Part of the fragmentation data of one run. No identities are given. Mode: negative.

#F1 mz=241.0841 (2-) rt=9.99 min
{"m_z": [65.0132,66.0083,82.0398,83.0238,91.0288,92.0242,105.0442,106.0398,116.0245,118.0402,119.0237,121.0501,122.0349,130.0398,132.0555,133.0506,134.0346,144.0560,145.0506,146.0347,147.0666,148.0502,149.0464,157.0506,160.0501,171.0662,172.0492,172.0637,173.0448,175.0616,187.0612,198.0779,199.0612,214.0747,214.1098,241.0857], "i": [404,126,349,262,165,181,237,762,142,140,142,142,134,272,246,271,183,193,157,224,182,137,143,210,181,355,313,158,243,157,485,166,219,999,143,517]}

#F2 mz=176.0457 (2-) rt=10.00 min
{"m_z": [65.0132,65.9974,66.0086,67.0289,68.0129,81.0447,82.0285,82.0398,83.0238,91.0290,92.0240,96.0078,105.0444,106.0402,107.0239,108.0194,109.0394,119.0241,121.0396,121.0500,122.0239,122.0348,132.0554,133.0393,133.0510,134.0347,134.0709,135.0291,135.0553,148.0505,149.0344,149.0460,149.0706,149.0824,158.0345,176.0429], "i": [798,390,282,201,256,523,162,332,197,349,322,229,400,585,299,143,161,187,276,155,155,275,178,225,330,999,595,159,229,177,609,597,240,166,159,434]}

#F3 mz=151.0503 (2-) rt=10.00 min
{"m_z": [65.0132,65.9973,66.0086,67.0289,68.0131,68.0243,79.0291,80.0496,81.0445,82.0287,82.0398,83.0238,85.0393,91.0288,94.0287,94.0399,96.0191,96.0440,96.0557,97.0396,105.0445,108.0555,109.0396,109.0503,110.0238,110.0352,110.0429,121.0394,121.0506,122.0349,123.0553,124.0392,124.0505,133.0397,133.0511,151.0496], "i": [165,103,120,185,112,116,53,72,214,138,379,999,51,65,61,172,81,59,75,54,60,165,614,99,174,243,64,105,102,48,128,132,493,117,96,312]}

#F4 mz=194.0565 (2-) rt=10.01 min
{"m_z": [65.0133,67.0291,68.0129,81.0450,82.0288,82.0398,83.0236,91.0290,94.0286,95.0237,97.0394,98.0230,98.0346,99.9782,106.0400,109.0395,110.0237,110.0346,121.0397,122.0343,123.0550,124.0398,124.0506,125.0343,126.0296,134.0353,135.0562,136.0504,140.0243,149.0343,151.0500,151.0618,154.0277,167.0337,176.0460,194.0558], "i": [89,133,836,93,136,265,290,999,115,149,138,121,131,83,155,198,102,126,446,92,237,83,185,130,111,91,99,91,199,104,108,140,89,364,81,89]}

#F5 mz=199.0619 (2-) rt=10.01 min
{"m_z": [61.9873,65.0134,65.9973,66.0085,89.0134,91.0290,92.0242,105.0445,106.0398,116.0242,118.0401,119.0236,121.0408,121.0510,129.0439,130.0397,131.0245,131.0353,132.0556,133.0508,136.0509,142.0398,144.0552,145.0413,145.0513,156.0558,157.0503,158.0348,158.0467,158.0708,159.0543,171.0667,172.0476,172.0646,172.0871,199.0591], "i": [89,484,129,429,176,337,195,174,782,176,215,95,119,326,128,475,104,293,148,129,88,129,193,429,423,245,593,186,118,143,162,229,999,828,218,659]}

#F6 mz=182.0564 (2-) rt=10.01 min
{"m_z": [53.0119,58.0285,65.0132,65.9970,68.0129,82.0287,82.0399,83.0238,86.0234,89.0133,90.0084,95.0238,96.0081,97.0395,98.0230,100.0391,109.0395,110.0347,111.0193,111.0548,112.0391,114.0181,116.0239,124.0500,125.0337,128.0240,130.0395,137.0341,139.0498,139.0612,140.0233,140.0343,140.0453,152.0455,155.0347,155.0588], "i": [65,76,202,82,116,264,131,136,62,101,71,186,63,154,101,73,210,74,80,122,87,82,90,71,160,127,255,77,128,90,129,66,81,82,999,129]}

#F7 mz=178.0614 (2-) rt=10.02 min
{"m_z": [65.0133,65.9973,66.0087,67.0291,68.0129,81.0446,82.0290,82.0398,83.0237,91.0287,94.0285,95.0238,96.0555,97.0394,105.0444,106.0398,107.0240,108.0553,109.0395,110.0238,110.0347,118.0398,119.0244,121.0395,121.0507,124.0503,133.0395,135.0549,135.0664,136.0496,137.0350,148.0506,151.0498,151.0606,160.0503,178.0594], "i": [429,386,286,256,182,451,205,999,210,239,232,307,199,203,285,299,362,261,774,187,245,228,395,361,305,184,371,306,246,671,461,266,858,668,345,779]}

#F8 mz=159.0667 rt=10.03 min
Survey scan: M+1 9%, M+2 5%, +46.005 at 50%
{"m_z": [65.0133,65.9973,68.0130,70.9976,77.0132,81.0446,86.9926,89.0135,90.0082,90.0337,91.0289,92.0241,102.9877,104.0242,105.0446,106.0398,114.9876,116.0242,117.0444,118.0398,119.0476,130.9824,132.0192,132.0555,144.0433,159.0667], "i": [256,33,51,44,69,32,50,105,38,84,150,47,77,38,62,418,101,65,31,364,222,218,72,999,66,775]}

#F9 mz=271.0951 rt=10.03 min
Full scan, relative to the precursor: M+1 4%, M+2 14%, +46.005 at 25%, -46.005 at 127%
{"m_z": [65.0133,65.9971,68.0128,82.0398,83.0238,91.0282,106.0398,116.9194,118.0396,120.0554,121.0507,122.0236,122.0348,132.0556,134.0344,146.0354,146.0715,147.0668,201.0775,217.0730,228.0870,244.0840,271.0930], "i": [422,209,288,333,594,230,726,200,235,241,253,185,356,203,214,231,236,238,356,288,318,332,999]}

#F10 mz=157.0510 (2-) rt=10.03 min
{"m_z": [65.0133,88.0180,89.0133,91.0289,92.0241,115.0290,116.0242,130.0399,157.0509], "i": [252,36,155,153,30,416,90,999,776]}

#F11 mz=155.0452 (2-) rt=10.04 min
{"m_z": [52.8974,55.8679,58.0285,63.7726,65.0133,67.0287,68.0129,82.0397,83.0237,84.0079,84.0441,85.0392,87.1930,89.0132,90.0084,95.0235,96.0076,97.0397,98.0233,98.0347,101.0134,110.0236,110.0347,111.0549,112.0504,113.0344,114.0093,125.0342,128.0242,172.5708], "i": [146,74,196,83,200,100,100,145,150,105,187,104,74,250,123,111,154,137,103,131,393,199,115,81,190,194,86,104,999,79]}

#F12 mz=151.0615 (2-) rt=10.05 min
{"m_z": [65.0134,65.9973,66.0085,66.0336,67.0289,68.0130,68.0242,80.0492,81.0445,82.0288,82.0399,83.0238,86.4673,91.0285,92.0245,94.0399,96.0195,96.0552,97.0395,98.0347,108.0557,109.0396,109.0513,110.0236,110.0347,110.0423,110.0711,121.0398,121.0508,122.0347,123.0550,124.0394,124.0504,133.0401,133.0504,151.0620], "i": [310,156,141,102,322,262,126,118,317,296,678,999,70,74,70,211,69,105,85,111,286,827,112,261,310,86,79,107,239,106,152,217,660,141,119,319]}

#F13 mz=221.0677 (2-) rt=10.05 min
{"m_z": [54.9803,58.0286,65.0133,65.7511,65.9969,66.0081,70.4548,78.1714,81.0445,82.0399,83.0237,83.6077,95.0236,96.0081,107.0239,109.0391,110.0349,111.0187,121.0395,122.0349,122.1614,123.0553,125.0348,134.0345,136.0504,142.1480,148.0500,150.0656,151.0495,156.0308,166.0629,167.0341,178.2275,194.0453], "i": [266,314,581,264,459,312,253,286,415,999,945,281,443,354,400,852,378,362,389,401,305,448,363,483,695,313,575,598,399,337,328,629,374,397]}

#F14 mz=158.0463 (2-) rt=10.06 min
{"m_z": [58.7677,65.0133,65.9973,66.0085,66.0167,89.0132,90.0085,91.0289,92.0241,103.0287,105.0443,106.0399,115.0287,116.0242,116.0324,117.0193,117.0445,118.0398,130.0399,130.9823,131.0238,131.0350,131.0594,132.0556,143.0480,156.0551,158.0468], "i": [43,345,93,143,33,167,92,139,79,55,38,397,76,114,91,50,83,41,141,99,130,999,117,46,37,32,287]}

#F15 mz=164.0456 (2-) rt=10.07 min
{"m_z": [65.0133,65.9972,66.0084,67.0288,68.0129,81.0446,82.0283,82.0397,83.0238,83.0430,91.0289,93.0445,94.0288,94.0397,95.0239,97.0392,105.0442,106.0396,107.0239,109.0392,119.0235,120.0555,121.0393,121.0504,122.0345,122.0549,122.0709,123.0185,123.0555,134.0349,136.0501,137.0349,137.0451,137.0552,146.0345,164.0447], "i": [408,554,222,296,252,476,175,962,491,192,732,170,238,230,384,147,215,149,327,320,219,282,440,563,708,348,220,192,238,262,319,999,163,234,146,707]}

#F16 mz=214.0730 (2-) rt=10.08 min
{"m_z": [65.0132,65.9972,82.0397,83.0240,91.0289,105.0445,106.0399,107.0241,109.0397,118.0396,119.0238,120.0556,130.0398,131.0351,132.0555,133.0505,134.0348,141.0659,144.0553,145.0394,145.0510,146.0342,146.0715,147.0664,148.0502,157.0508,159.0669,160.0507,171.0670,172.0626,173.0452,173.0831,186.0786,187.0617,187.0980,214.0728], "i": [352,147,180,115,141,181,465,123,135,117,130,103,236,104,228,105,203,125,275,108,211,220,113,131,152,133,106,611,277,189,249,113,121,999,175,623]}

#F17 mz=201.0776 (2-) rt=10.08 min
{"m_z": [65.0132,65.9972,66.0084,68.0127,81.0446,82.0397,91.0289,92.0238,105.0444,106.0401,118.0395,119.0236,120.0550,121.0390,121.0503,130.0400,131.0601,132.0555,133.0394,133.0506,135.0659,142.0399,144.0558,146.0347,147.0547,147.0668,156.0553,159.0666,160.0496,161.0579,171.0663,174.0284,174.0646,174.0786,183.0659,201.0753], "i": [414,179,183,109,92,263,222,141,197,277,145,129,123,172,167,134,108,454,178,155,99,141,154,98,384,160,181,270,338,142,136,96,999,227,95,699]}

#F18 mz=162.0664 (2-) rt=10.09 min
{"m_z": [65.0133,65.9972,66.0085,66.0338,67.0289,68.0128,81.0447,82.0284,82.0398,91.0288,92.0240,93.0080,93.0447,94.0285,95.0239,105.0445,106.0398,109.0394,117.0445,118.0399,119.0235,119.0472,119.0599,120.0555,121.0394,121.0506,132.0556,134.0348,134.0706,135.0188,135.0292,135.0552,135.0664,136.0507,147.0426,162.0654], "i": [507,241,108,71,239,151,238,100,241,347,112,115,99,141,73,124,91,197,93,83,71,114,118,692,584,381,277,108,95,134,79,816,193,156,95,999]}

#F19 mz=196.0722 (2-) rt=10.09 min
{"m_z": [51.7549,54.1136,56.0198,65.0132,68.0127,69.5623,82.0395,83.0238,83.4438,85.9784,86.4385,91.0289,97.0397,106.0398,109.0394,116.0242,122.9231,123.0552,129.0326,130.0397,131.0354,139.0495,142.0399,154.0397,154.0613,156.0426,169.0511,203.5397], "i": [51,48,56,267,62,46,60,63,55,56,51,75,61,168,176,82,52,179,75,261,88,60,856,94,75,58,999,56]}

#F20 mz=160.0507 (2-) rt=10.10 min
{"m_z": [65.0133,65.9973,66.0085,67.0290,77.0135,81.0446,82.0398,89.0134,91.0290,92.0246,105.0450,106.0400,107.0238,117.0447,118.0289,118.0400,119.0240,120.0319,120.0431,130.0397,131.9840,132.0553,133.0397,133.0511,142.0401,160.0499], "i": [128,98,87,32,35,59,49,32,237,59,44,183,32,38,52,103,141,87,108,54,42,88,516,999,45,287]}

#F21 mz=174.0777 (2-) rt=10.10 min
{"m_z": [65.0133,65.9972,66.0083,81.0445,82.0398,91.0290,92.0239,104.0234,105.0446,106.0399,107.0347,108.0556,109.0396,117.0446,118.9649,119.0239,120.0190,120.0551,121.0503,131.0347,131.0600,132.0555,133.0390,133.0506,134.0348,134.0586,146.0345,146.0714,146.9601,147.0185,147.0302,147.0547,147.0663,148.0501,156.0555,174.0785], "i": [423,138,188,67,255,251,147,61,271,350,74,56,56,53,165,52,83,104,65,108,71,568,245,286,68,399,53,96,999,70,162,339,735,54,79,141]}

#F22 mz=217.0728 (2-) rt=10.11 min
{"m_z": [65.0132,65.9972,66.0085,67.0288,68.0127,81.0447,82.0399,83.0238,91.0287,105.0446,106.0398,107.0240,108.0554,109.0393,120.0553,121.0400,121.0503,122.0342,132.0556,133.0394,133.0507,134.0351,144.0561,147.0549,147.0668,148.0504,149.0460,160.0504,162.0662,163.0493,172.0501,175.0620,176.0456,190.0611,190.0771,217.0734], "i": [567,663,263,272,362,367,999,343,357,245,575,361,269,484,305,389,409,328,460,532,451,618,356,353,446,642,346,393,302,325,282,565,356,714,339,556]}

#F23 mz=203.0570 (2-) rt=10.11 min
{"m_z": [65.0134,65.9973,66.0086,67.0290,81.0445,82.0398,83.0238,91.0289,92.0244,105.0445,106.0401,107.0238,109.0393,118.0398,119.0238,120.0553,121.0393,121.0510,130.0397,132.0554,133.0394,133.0507,134.0347,134.0710,135.0551,136.0509,148.0506,149.0347,160.0495,161.0465,161.0829,162.0661,176.0440,176.0646,176.0796,203.0555], "i": [848,638,447,420,330,894,416,543,342,430,822,478,427,336,513,716,728,433,509,692,632,727,842,368,354,397,516,362,343,317,771,555,999,306,835,778]}

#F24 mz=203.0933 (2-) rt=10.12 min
{"m_z": [65.0133,65.9973,66.0086,67.0288,68.0129,81.0446,82.0397,83.0237,91.0290,105.0447,106.0397,107.0239,109.0393,119.0238,120.0186,120.0554,121.0396,121.0502,122.0347,130.0401,132.0555,133.0392,133.0504,134.0343,134.0710,135.0552,146.0706,148.0503,149.0343,160.0502,161.0819,162.0662,176.0448,176.0653,176.0802,203.0920], "i": [606,600,304,269,389,531,795,271,532,400,953,422,412,360,267,551,488,391,329,373,663,550,999,797,337,380,318,440,417,389,663,507,933,403,940,824]}

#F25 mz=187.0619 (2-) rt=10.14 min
{"m_z": [65.0133,65.9972,66.0085,68.0129,77.0133,79.0290,81.0445,82.0398,89.0129,91.0290,92.0244,105.0446,106.0399,107.0238,117.0445,118.0394,119.0240,120.0553,121.0403,121.0507,122.0547,130.0399,132.0556,133.0398,133.0505,134.0344,142.0402,144.0558,145.0389,145.0510,146.0347,146.0714,147.0422,157.0511,160.0502,187.0610], "i": [205,144,98,42,42,54,48,47,46,150,51,65,147,73,66,135,123,58,53,340,51,94,111,406,69,60,89,107,72,209,128,79,115,112,999,524]}

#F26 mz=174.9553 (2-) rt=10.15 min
{"m_z": [65.0133,65.9974,66.0086,67.0290,68.0131,81.0446,82.0398,91.0289,92.0241,93.0083,95.0239,105.0445,106.0399,107.0237,109.0393,118.0400,118.9651,120.0556,121.0398,122.0348,130.0397,132.0557,133.0396,133.0509,134.0347,135.0423,145.0510,146.9601,147.0665,148.0504,157.0507,174.9550], "i": [194,95,39,48,66,62,77,140,80,91,47,137,176,95,40,70,174,42,133,46,51,125,210,119,318,56,65,999,66,525,90,87]}

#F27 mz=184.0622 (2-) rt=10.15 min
{"m_z": [65.0133,91.0292,106.0398,113.0340,115.0291,116.0242,130.0397,132.0552,142.0398,143.0347,144.0428,157.0510,184.0638], "i": [193,63,83,31,94,55,198,31,65,41,119,999,175]}

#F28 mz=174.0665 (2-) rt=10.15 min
{"m_z": [65.0133,65.9973,66.0085,67.0289,68.0129,81.0446,82.0398,91.0289,92.0240,105.0444,106.0400,107.0235,107.0350,108.0552,117.0454,118.9649,119.0233,120.0190,120.0553,121.0397,121.0501,131.0350,132.0553,133.0393,133.0509,134.0478,134.0586,146.0718,146.9601,147.0181,147.0303,147.0549,147.0666,148.0501,156.0561,174.0643], "i": [521,111,218,56,93,98,316,264,148,268,333,55,89,65,58,241,81,99,120,70,75,103,621,255,337,83,454,98,999,84,152,357,669,102,68,494]}

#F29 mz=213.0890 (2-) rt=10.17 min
{"m_z": [65.0132,65.9974,66.0085,82.0398,83.0238,91.0290,92.0241,105.0445,106.0398,107.0349,117.0441,118.0400,120.0555,121.0501,130.0394,131.0352,132.0552,133.0403,133.0509,143.0352,144.0557,145.0387,145.0510,147.0667,156.0554,158.0715,159.0550,159.0678,171.0669,172.0485,172.0626,185.0825,186.0452,186.0651,186.0784,213.0895], "i": [389,95,272,123,388,121,122,150,370,103,93,168,271,302,267,116,195,88,137,91,336,140,196,210,119,96,201,277,999,103,176,118,89,370,511,414]}

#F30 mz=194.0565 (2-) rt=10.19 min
{"m_z": [58.0285,65.0133,65.9974,68.0129,81.0446,82.0400,83.0239,91.0289,94.0286,95.0240,96.0076,97.0399,98.0346,104.2377,105.1988,106.0399,107.0236,109.0397,110.0239,110.0343,121.0397,122.0344,123.0547,124.0408,124.0502,125.0344,130.0406,134.0351,137.0343,140.0244,151.0497,151.0616,152.0454,167.0344,167.0590,176.0452], "i": [89,91,71,615,75,259,258,999,100,80,113,139,107,70,66,135,107,243,101,108,472,77,144,77,280,156,67,81,66,138,89,143,126,367,70,80]}

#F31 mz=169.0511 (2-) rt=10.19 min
{"m_z": [52.4955,58.0287,64.0180,65.0131,82.0395,83.0239,89.0132,91.0286,96.0552,98.0345,115.0290,116.0238,127.0499,129.0319,142.0400,154.0268,169.0509,182.8617], "i": [33,53,41,72,63,39,44,56,47,36,272,50,70,158,999,39,643,30]}

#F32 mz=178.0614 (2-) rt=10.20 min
{"m_z": [58.0288,65.0133,65.9973,66.0086,67.0291,68.0130,81.0448,82.0287,82.0399,83.0240,91.0291,92.0242,95.0239,97.0397,98.0236,105.0449,106.0401,107.0237,107.0604,108.0557,109.0395,110.0350,118.0395,119.0241,121.0395,123.0549,133.0403,135.0554,135.0665,136.0503,137.0347,148.0507,151.0496,151.0601,160.0507,178.0591], "i": [161,381,421,189,329,236,350,160,999,210,163,176,341,199,166,277,268,225,178,271,622,257,161,470,303,178,190,217,169,602,305,228,625,616,283,537]}

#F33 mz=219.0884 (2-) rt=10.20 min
{"m_z": [65.0132,65.9970,67.0288,68.0127,81.0444,82.0283,82.0399,83.0236,92.0244,95.0237,97.0390,106.0394,107.0234,109.0392,120.0556,121.0391,123.0546,132.0550,133.0390,133.0500,134.0347,135.0549,136.0497,137.0342,148.0500,149.0446,149.0821,150.0656,151.0612,160.0497,162.0653,165.0655,174.0663,178.0607,192.0763,219.0884], "i": [495,388,397,354,411,350,999,857,277,385,284,639,489,738,396,632,330,451,532,271,277,432,480,292,753,262,260,544,258,413,323,320,313,394,733,589]}

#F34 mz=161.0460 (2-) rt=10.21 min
{"m_z": [65.0132,65.9973,66.0085,66.0337,67.0289,68.0129,77.0133,81.0444,82.0398,90.0084,91.0290,92.0127,92.0241,93.0444,96.0556,98.0233,104.0239,106.0400,107.0241,108.0551,110.0711,116.0244,118.0396,119.0240,119.0604,120.0192,120.0553,121.0268,131.0351,132.9800,133.0392,133.0506,134.0347,134.0710,143.0343,161.0456], "i": [375,209,92,52,101,48,38,56,44,44,296,81,122,52,163,38,73,185,144,46,50,37,127,169,247,183,181,182,65,80,49,125,999,110,38,424]}

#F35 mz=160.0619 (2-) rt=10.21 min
{"m_z": [65.0133,65.9973,66.0086,67.0288,81.0445,82.0395,89.0129,91.0290,92.0239,105.0446,106.0400,118.0282,118.0395,119.0240,120.0312,120.0427,130.0406,131.9834,132.0557,133.0392,133.0505,142.0397,160.0627], "i": [154,91,71,39,61,41,34,231,68,48,186,58,109,154,80,95,44,33,81,519,999,44,67]}

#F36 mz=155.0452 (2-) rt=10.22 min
{"m_z": [50.2865,50.3555,51.7802,52.8977,58.0287,58.6412,63.5765,65.0132,67.0288,68.0127,70.0285,72.9253,82.0399,83.0233,83.9094,84.0077,84.0440,85.0392,89.0131,90.0084,95.0237,96.0083,97.0392,98.0231,101.0130,110.0233,110.0341,112.0502,113.0346,114.0082,128.0242,128.0340], "i": [66,70,81,146,122,76,81,229,83,102,101,69,117,120,76,138,187,113,240,85,129,104,109,165,329,216,109,291,145,94,999,154]}

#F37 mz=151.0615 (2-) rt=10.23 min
{"m_z": [65.0132,65.9972,66.0085,66.0336,67.0288,68.0128,68.0241,81.0446,82.0284,82.0398,83.0238,91.0287,94.0397,95.0237,97.0395,98.0235,98.0344,108.0188,108.0444,108.0553,109.0394,109.0506,110.0235,110.0347,110.0422,121.0392,121.0505,122.0343,123.0554,123.0662,124.0392,124.0502,125.0345,133.0395,133.0504,151.0619], "i": [351,214,182,119,372,226,102,381,251,623,999,89,237,90,148,85,107,97,110,244,961,150,354,346,100,130,181,108,225,99,218,713,101,178,138,382]}

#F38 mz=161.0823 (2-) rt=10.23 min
{"m_z": [64.0181,65.0132,65.9972,66.0086,66.0337,67.0291,68.0129,77.0133,81.0086,81.0446,91.0289,92.0131,92.0242,93.0081,93.0449,96.0553,104.0242,106.0398,107.0238,109.0396,110.0712,118.0398,119.0239,119.0341,119.0603,120.0192,120.0276,120.0554,121.0268,131.0352,133.0395,133.0507,134.0346,134.0705,143.0350,161.0825], "i": [50,350,195,81,43,102,51,43,36,60,295,55,118,36,36,158,93,190,135,54,74,147,160,42,205,187,38,218,194,58,46,95,999,119,55,354]}

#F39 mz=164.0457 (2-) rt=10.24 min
{"m_z": [65.0133,65.9972,66.0084,67.0289,68.0128,81.0446,82.0283,82.0398,83.0239,91.0289,92.0246,94.0396,95.0237,105.0445,106.0396,107.0236,107.0360,109.0395,116.0368,119.0240,120.0552,121.0393,121.0504,122.0233,122.0344,122.0546,122.0706,123.0548,132.0314,133.0399,134.0345,136.0271,136.0503,137.0346,146.0349,164.0452], "i": [79,107,55,54,41,73,36,174,95,143,46,44,80,51,37,51,46,74,191,128,52,73,81,119,126,73,56,46,47,111,34,68,38,471,999,411]}

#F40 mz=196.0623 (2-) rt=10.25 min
{"m_z": [59.6169,62.3623,65.0134,68.0129,74.4037,82.0396,83.0236,91.0051,91.0289,93.9275,94.0285,97.0399,104.2305,106.0400,109.0393,113.0341,115.0291,116.0245,123.0550,125.0347,129.0323,130.0397,139.0500,142.0112,142.0401,144.0563,150.0664,154.0271,154.0398,155.0346,156.0439,169.0509,196.0621], "i": [42,39,249,46,38,87,67,43,84,46,54,61,51,107,110,51,62,83,152,69,81,143,44,45,720,63,52,51,125,54,88,999,894]}

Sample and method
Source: Homo sapiens
MS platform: Thermo Q Exactive HF hybrid Orbitrap
Time: mid-childhood
Material: stool
Clinical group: no peanut allergy
Method: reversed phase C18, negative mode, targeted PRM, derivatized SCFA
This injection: treatment: control_mid-childhood; chromatography: Reversed phase; Acquity BEH C18 (150 x 2mm, 1.7um)
Title: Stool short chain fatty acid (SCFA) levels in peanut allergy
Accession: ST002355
